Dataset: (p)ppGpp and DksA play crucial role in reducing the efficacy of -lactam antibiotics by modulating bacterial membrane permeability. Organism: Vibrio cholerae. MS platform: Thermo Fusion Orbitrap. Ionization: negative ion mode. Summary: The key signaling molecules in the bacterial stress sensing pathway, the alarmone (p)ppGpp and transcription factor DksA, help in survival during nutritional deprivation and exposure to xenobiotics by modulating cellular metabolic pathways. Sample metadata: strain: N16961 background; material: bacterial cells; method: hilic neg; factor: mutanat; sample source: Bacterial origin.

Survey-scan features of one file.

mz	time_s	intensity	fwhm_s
482.8443	428	2.8e4	9
156.4701	428	2.8e4	9
330.8982	428	2.6e4	9
552.8764	428	2.6e4	7
157.5140	428	2.6e4	9
386.8647	428	2.3e4	11
786.7677	428	2.3e4	7
742.7780	428	2.2e4	5
412.9076	428	2.1e4	7
590.8499	428	2.1e4	7
454.8997	428	2.1e4	7
634.8402	428	2.0e4	5
772.7713	428	1.9e4	7
690.7890	428	1.9e4	7
662.7670	428	1.9e4	9
664.7650	428	1.9e4	9
226.9367	428	1.8e4	7
212.9574	428	1.8e4	9
546.8238	428	1.8e4	11
644.8008	428	1.8e4	9
788.7659	428	1.8e4	7
484.8417	428	1.7e4	9
160.9930	428	1.6e4	11
566.7874	428	1.6e4	12
564.7900	428	1.6e4	12
624.8109	428	1.6e4	11
478.8397	428	1.6e4	9
428.8752	428	1.5e4	9
380.8802	428	1.4e4	7
288.8874	428	1.4e4	12
536.8631	428	1.4e4	7
658.7795	428	1.3e4	9
726.7465	428	1.2e4	9
314.9309	428	1.2e4	9
314.8851	428	1.2e4	7
494.8537	428	1.2e4	7
760.7435	428	1.1e4	5
256.9473	428	1.1e4	9
130.9575	428	1.0e4	14
258.9643	428	9.9e3	7
560.8030	428	9.7e3	7
674.7748	428	8.7e3	9
97.9771	428	8.3e3	7
576.7981	428	7.5e3	9
744.7755	428	7.1e3	12
396.8763	428	6.7e3	7
626.8093	428	6.1e3	11
380.8439	428	5.6e3	9
728.7625	428	5.5e3	7
156.9659	430	4.9e4	7
532.9253	430	2.5e4	9
264.9610	430	9.3e3	12
144.9544	430	8.9e3	11
356.9223	430	6.2e3	9
100.9645	430	6.0e3	11
322.9554	432	5.1e4	5
474.8834	432	5.0e4	5
338.9693	432	3.5e4	5
394.9357	432	3.1e4	5
378.9219	432	3.0e4	7
670.8376	432	3.0e4	5
420.9325	432	2.1e4	5
140.9952	434	4.7e4	7
224.9783	434	4.0e4	9
224.1657	434	1.8e4	32
428.9771	435	2.9e4	18
320.9712	437	4.2e4	18
102.9566	437	2.7e4	19
232.9656	437	2.6e4	18
314.9689	437	2.4e4	18
386.9432	437	1.8e4	19
126.9834	437	1.2e4	16
178.9726	439	4.7e4	23
282.9579	439	4.6e4	16
141.1161	439	4.5e4	14
550.9492	439	2.9e4	14
682.9737	439	2.7e4	14
402.9744	439	2.7e4	16
748.9459	439	2.7e4	12
802.9538	439	2.6e4	12
266.9631	439	2.5e4	12
484.9773	439	2.0e4	14
658.9761	439	1.8e4	12
140.9920	439	1.8e4	14
171.0274	439	1.7e4	16
140.9851	439	1.5e4	14
194.9887	441	4.9e4	16
620.9673	441	4.4e4	9
687.0075	441	4.4e4	11
198.9755	441	4.4e4	14
669.4793	441	4.1e4	9
553.9885	441	4.0e4	11
305.0881	441	3.8e4	12
446.9821	441	3.6e4	12
688.9742	441	3.6e4	11
598.9550	441	3.5e4	18
364.9610	441	3.3e4	16
878.9608	441	2.9e4	11
387.1202	441	2.7e4	9
223.0606	441	2.7e4	12
260.9760	441	2.4e4	18
565.9691	441	2.3e4	11
127.0186	441	2.1e4	16
740.9584	441	2.1e4	16
528.9672	441	2.0e4	12
316.9844	441	2.0e4	14
729.9756	441	1.9e4	11
640.9642	441	1.8e4	11
200.9726	441	1.5e4	16
616.4971	443	5.4e4	9
702.9708	443	4.9e4	9
661.9696	443	4.8e4	11
721.9598	443	4.6e4	11
772.9942	443	4.6e4	9
727.0199	443	4.5e4	7
545.9728	443	4.4e4	12
140.9187	443	4.2e4	11
166.9937	443	4.2e4	18
635.9926	443	4.1e4	9
282.9759	443	4.1e4	16
803.9629	443	4.0e4	11
947.0325	443	3.9e4	7
920.0475	443	3.8e4	7
303.6105	443	3.7e4	7
567.9857	443	3.6e4	9
647.9724	443	3.5e4	9
784.9752	443	3.5e4	9
825.9758	443	3.2e4	7
885.9651	443	3.2e4	9
82.0031	443	3.1e4	14
897.5298	443	3.0e4	11
710.4804	443	3.0e4	9
553.0117	443	2.7e4	11
304.9582	443	2.7e4	9
389.0573	443	2.7e4	7
141.0867	443	2.7e4	12
446.9641	443	2.6e4	14
225.1108	443	2.6e4	16
632.9519	443	2.5e4	14
141.0398	443	2.5e4	14
528.9851	443	2.4e4	9
512.9869	443	2.4e4	11
942.9993	443	2.3e4	9
223.9082	443	2.2e4	11
141.0552	443	2.2e4	7
960.9628	443	2.2e4	7
222.1375	443	2.1e4	9
140.8326	443	2.0e4	12
610.9883	443	1.9e4	9
141.0582	443	1.8e4	14
966.9607	443	1.6e4	9
141.0444	443	1.6e4	16
744.4749	443	1.5e4	9
140.9788	443	1.4e4	14
141.0501	443	1.3e4	12
141.1083	443	1.3e4	16
739.9816	443	1.2e4	9
141.0595	443	1.2e4	14
141.1004	443	1.2e4	14
870.9411	443	1.2e4	11
140.9268	443	1.2e4	14
731.9924	444	5.5e4	9
577.0099	444	5.0e4	12
743.9729	444	4.8e4	11
970.9943	444	4.8e4	11
686.0182	444	4.4e4	7
918.9804	444	4.2e4	9
673.0284	444	4.2e4	11
739.5019	444	4.1e4	7
606.9708	444	3.9e4	11
821.5054	444	3.8e4	5
912.9520	444	3.6e4	12
717.9658	444	3.5e4	7
802.0143	444	3.4e4	7
891.0253	444	3.4e4	7
664.9842	444	3.4e4	9
830.9494	444	3.3e4	12
833.4869	444	3.2e4	7
895.9988	444	3.1e4	5
854.9983	444	3.1e4	7
792.4843	444	3.1e4	7
579.9666	444	3.0e4	12
884.9567	444	2.8e4	12
866.9781	444	2.8e4	7
942.9410	444	2.8e4	9
907.9791	444	2.4e4	7
628.9659	444	2.3e4	11
546.9621	444	2.2e4	14
758.9680	444	2.2e4	7
430.9692	444	2.1e4	12
950.9291	444	2.1e4	11
691.2090	444	2.1e4	9
755.9533	444	2.0e4	9
705.9860	444	1.9e4	9
398.9876	444	1.5e4	12
763.4641	444	1.4e4	9
720.9505	444	1.3e4	12
644.9747	444	1.1e4	7
733.9406	444	1.1e4	12
716.9973	446	5.2e4	9
142.9959	446	4.9e4	30
746.9868	446	4.3e4	7
576.9519	446	3.2e4	7
84.9905	446	3.1e4	21
600.9708	446	3.0e4	14
643.9841	446	2.9e4	12
712.9635	446	2.9e4	16
658.9552	446	2.8e4	14
582.9805	446	2.6e4	11
348.9663	446	2.5e4	14
606.9989	446	2.3e4	16
751.9596	446	2.2e4	11
504.9715	446	2.2e4	14
602.9769	446	2.0e4	12
852.9513	446	1.9e4	14
140.9647	446	1.8e4	16
594.9615	446	1.7e4	12
436.9642	446	1.4e4	14
127.0147	446	1.2e4	21
368.9770	448	4.1e4	9
630.9604	448	3.6e4	11
143.9912	448	2.7e4	18
468.9464	448	2.4e4	16
494.9495	448	1.2e4	5
548.9573	450	2.1e4	9
238.9682	450	2.1e4	23
330.9429	450	9.0e3	9
344.9584	451	5.3e4	11
204.9706	451	2.5e4	7
466.9540	451	2.2e4	9
384.9508	451	2.2e4	7
302.9478	451	2.1e4	9
524.9386	451	1.6e4	12
100.9855	451	1.5e4	16
402.9171	451	1.3e4	11
484.9201	451	1.0e4	7
566.9227	451	1.0e4	7
368.9197	451	9.6e3	7
144.9753	451	8.4e3	9
646.9341	451	7.9e3	9
638.8897	451	7.4e3	34
286.9166	451	6.7e3	7
264.9534	451	6.2e3	12
220.9446	453	2.8e4	12
376.9636	453	2.0e4	28
336.9453	453	1.7e4	14
442.9355	453	1.7e4	16
118.9516	453	1.4e4	12
400.9248	453	1.3e4	14
320.9140	453	1.2e4	18
482.9280	453	1.2e4	7
582.8970	453	1.1e4	9
622.9157	453	9.4e3	16
564.9311	453	9.2e3	11
466.8967	453	7.3e3	11
442.9092	453	6.3e3	9
338.9425	453	5.8e3	12
564.8740	453	5.3e3	11
238.9108	455	2.1e4	25
500.8938	455	1.3e4	11
254.9421	455	1.1e4	27
119.9468	455	1.0e4	16
434.9223	455	9.1e3	18
540.8865	455	8.3e3	9
556.8605	455	8.3e3	11
498.9021	455	7.5e3	19
580.9051	455	7.5e3	21
278.9034	455	6.6e3	7
302.8905	455	6.6e3	25
458.8835	455	6.2e3	14
482.8705	455	6.1e3	11
540.8293	455	6.0e3	18
384.8936	455	5.9e3	18
378.9558	455	5.7e3	21
646.8766	455	5.5e3	12
256.9393	455	5.3e3	14
196.9001	455	5.2e3	23
312.9008	455	5.1e3	11
362.9305	455	4.8e3	18
117.9546	455	4.8e3	7
125.0430	457	5.6e4	9
360.9324	457	2.7e4	28
318.9217	457	1.8e4	32
516.8676	457	1.2e4	19
598.8715	457	8.3e3	19
298.9318	457	8.1e3	21
376.8805	457	7.6e3	28
574.8272	457	6.5e3	11
420.8883	457	5.6e3	14
346.9284	457	4.9e3	105
622.8328	457	4.7e3	14
92.9278	458	3.1e4	12
94.9249	458	2.0e4	106
540.9126	458	1.2e4	16
418.8909	458	1.1e4	16
294.9606	460	2.1e4	62
88.0402	460	1.7e4	667
352.9192	460	1.5e4	28
296.9527	460	5.8e3	18
338.9889	462	4.5e4	115
236.9186	462	2.4e4	73
474.9408	462	9.6e3	30
614.8453	462	7.4e3	30
338.8853	462	7.4e3	23
630.8195	462	6.6e3	76
426.8518	462	5.7e3	78
556.8030	462	5.2e3	21
532.8994	462	5.1e3	16
92.9278	464	3.1e4	103
336.8880	464	1.8e4	43
176.8433	464	1.5e4	262
161.0454	464	1.4e4	292
178.8404	464	1.1e4	234
532.8419	464	1.1e4	43
416.8989	464	9.4e3	39
450.8963	464	8.8e3	53
280.9274	464	7.3e3	64
135.0310	464	7.1e3	37
154.9281	464	6.6e3	87
474.8573	464	6.4e3	30
494.8861	464	6.1e3	48
596.8791	464	4.9e3	16
434.8647	466	1.3e4	50
256.8821	466	1.2e4	202
418.3258	466	1.0e4	184
396.9089	466	7.8e3	34
312.8435	466	7.2e3	35
378.8856	466	6.9e3	117
129.0192	466	6.9e3	74
240.9079	466	6.8e3	37
572.8346	466	6.2e3	23
229.0120	466	5.7e3	51
592.8633	466	5.2e3	43
498.8444	466	4.9e3	64
314.8407	466	4.9e3	32
108.9018	467	2.4e4	12
191.0197	467	1.0e4	67
294.8774	467	9.8e3	25
132.8677	467	9.5e3	96
145.0505	467	7.1e3	78
264.9136	467	6.9e3	28
400.8675	467	6.5e3	48
654.7807	467	5.0e3	25
278.9293	469	4.4e4	149
146.0457	469	1.3e4	89
392.8544	469	9.5e3	39
318.8644	469	8.3e3	96
114.0559	469	6.3e3	264
474.7998	469	6.1e3	57
354.9166	469	5.5e3	41
372.8644	469	5.3e3	37
214.8663	469	5.2e3	64
410.8203	469	5.2e3	34
214.9495	469	5.0e3	25
259.0226	471	3.7e4	94
157.1233	471	3.1e4	119
254.8848	471	3.0e4	291
458.9095	471	1.1e4	41
556.8865	471	9.0e3	50
534.8395	471	7.2e3	43
220.8873	471	6.8e3	76
143.9154	471	6.4e3	80
654.8635	471	5.9e3	80
510.7949	471	5.6e3	37
94.0296	471	5.2e3	28
134.0471	473	3.5e4	76
134.8945	473	3.5e4	28
376.9063	473	2.3e4	369
116.0715	473	2.2e4	519
374.2451	473	1.9e4	205
78.9589	473	1.5e4	78
230.8403	473	1.0e4	179
180.8399	473	8.8e3	34
110.0358	473	8.0e3	305
328.8748	473	6.7e3	23
608.7722	473	5.3e3	46
314.9058	474	8.7e3	57
290.8614	474	7.6e3	67
514.8758	474	7.1e3	46
490.9147	476	9.4e3	158
232.9755	476	9.1e3	97
221.0667	476	6.2e3	135
588.8086	476	4.9e3	48
392.9378	478	1.2e4	129
490.8314	478	7.3e3	58
470.8415	478	6.7e3	30
134.8648	478	6.4e3	101
173.1182	478	4.8e3	19
147.0298	478	4.7e3	21
334.8958	480	1.5e4	172
436.8624	480	6.9e3	48
508.7974	480	6.5e3	25
134.0174	480	5.3e3	85
140.0352	480	5.0e3	30
270.9162	481	1.2e4	92
510.8599	481	6.2e3	124
486.8155	481	6.0e3	122
412.8177	481	5.3e3	43
354.8411	483	5.1e3	32
84.0089	483	5.0e3	11
